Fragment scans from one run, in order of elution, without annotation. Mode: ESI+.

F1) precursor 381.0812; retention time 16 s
mz_array: [87.0464, 116.0702, 117.0762, 161.0271, 201.0196, 202.0150, 219.0265, 263.0659, 335.0911, 381.0811]
intensity_array: [1, 1, 1, 1, 2, 1, 1, 1, 1, 100]

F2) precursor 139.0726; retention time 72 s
mz_array: [89.0144, 129.9785, 139.0729]
intensity_array: [17, 12, 100]

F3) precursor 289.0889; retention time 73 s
mz_array: [118.0661, 150.9823, 159.0029, 174.9776, 194.0646, 204.9286, 229.9355, 230.0201, 230.9822, 243.0461, 243.0927, 244.0578, 251.0110, 260.8992, 261.0789, 271.0925, 274.1711, 275.0624, 277.8737, 285.0111, 287.2006, 287.3111, 289.0875]
intensity_array: [11, 7, 10, 9, 14, 10, 10, 12, 14, 21, 7, 9, 8, 9, 10, 6, 7, 13, 8, 8, 12, 8, 100]

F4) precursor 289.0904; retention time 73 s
mz_array: [105.0317, 147.0565, 154.9319, 191.0283, 192.9761, 197.0364, 222.0001, 224.9914, 228.0503, 228.8893, 239.0031, 243.0444, 257.9807, 266.9832, 267.0045, 269.0111, 282.0288, 285.0241, 289.0901]
intensity_array: [6, 5, 7, 7, 9, 6, 3, 6, 4, 6, 7, 11, 8, 8, 17, 8, 8, 8, 100]

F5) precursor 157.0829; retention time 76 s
mz_array: [114.9638, 123.0458, 125.0005, 128.0231, 128.9467, 131.9737, 132.0086, 139.1116, 143.0090, 145.9290, 146.0222, 146.9582, 154.0346, 157.0835]
intensity_array: [5, 5, 3, 5, 3, 5, 7, 6, 7, 4, 5, 3, 9, 100]

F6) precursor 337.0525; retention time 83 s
mz_array: [84.0811, 98.9772, 105.0146, 105.0305, 147.0441, 174.9695, 177.0483, 179.0616, 181.0107, 192.9710, 206.9840, 215.0206, 232.9702, 252.8550, 252.9791, 262.8640, 268.0133, 293.0290, 301.0246, 301.1609, 301.9848, 311.8707, 312.1654, 335.2116, 337.0530]
intensity_array: [2, 1, 2, 3, 7, 2, 3, 3, 3, 2, 3, 2, 3, 1, 2, 2, 1, 1, 1, 2, 2, 1, 3, 2, 100]

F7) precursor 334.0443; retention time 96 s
mz_array: [105.0331, 106.0365, 106.9676, 124.0454, 124.9817, 147.0296, 149.0566, 160.9907, 162.2115, 178.9984, 196.0866, 239.0236, 244.1498, 248.9972, 264.0082, 298.0587]
intensity_array: [100, 19, 9, 8, 6, 19, 7, 8, 5, 9, 12, 20, 6, 11, 9, 8]

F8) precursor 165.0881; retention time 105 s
mz_array: [84.9681, 99.0378, 132.0442, 145.0895, 145.9292, 146.0693, 148.9735, 154.0771, 159.9740, 162.0072, 165.0886]
intensity_array: [11, 7, 9, 11, 9, 7, 5, 10, 14, 9, 100]

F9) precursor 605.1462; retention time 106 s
mz_array: [117.0321, 177.0530, 232.9698, 269.0679, 295.0588, 311.0742, 311.0960, 313.9629, 320.9792, 330.0276, 337.0512, 345.0285, 353.0623, 355.2017, 357.0279, 357.0577, 387.0359, 404.9846, 417.0440, 429.0402, 443.1249, 455.9565, 469.1330, 473.1015, 485.1119, 489.1686, 498.9889, 521.1200, 536.1133, 558.3061, 585.1778, 602.6275, 603.1386, 603.3045, 603.6371, 605.1550]
intensity_array: [6, 6, 5, 7, 5, 6, 5, 6, 7, 6, 11, 9, 6, 7, 5, 6, 7, 5, 7, 6, 15, 5, 7, 24, 5, 6, 5, 8, 5, 9, 5, 9, 14, 6, 5, 100]

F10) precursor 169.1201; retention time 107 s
mz_array: [81.0734, 105.0339, 109.1023, 144.0181, 147.0869, 149.9435, 153.9427, 156.0569, 157.0842, 165.0909, 169.1182]
intensity_array: [21, 13, 11, 4, 8, 7, 6, 9, 13, 7, 100]

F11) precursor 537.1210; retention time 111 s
mz_array: [147.0428, 163.0424, 168.0776, 190.9602, 193.1129, 263.0035, 266.9596, 278.9649, 298.0071, 362.1984, 364.0656, 371.1320, 375.0621, 401.2366, 419.0617, 422.2907, 436.0250, 461.0829, 475.1366, 486.3049, 534.1074, 534.2248, 535.1125, 537.1273]
intensity_array: [9, 18, 11, 6, 10, 10, 8, 4, 8, 9, 9, 8, 20, 13, 6, 8, 11, 8, 12, 8, 11, 7, 11, 100]

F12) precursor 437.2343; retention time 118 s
mz_array: [267.1064, 289.0558, 333.0727, 355.1793, 356.2786, 384.0183, 384.1916, 390.0307, 391.0981, 437.2392]
intensity_array: [8, 4, 13, 5, 8, 9, 13, 8, 10, 100]

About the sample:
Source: Citrus sinensis
MS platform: maXis 4G
Extract: ethanol (100%)
Material: leaf
Data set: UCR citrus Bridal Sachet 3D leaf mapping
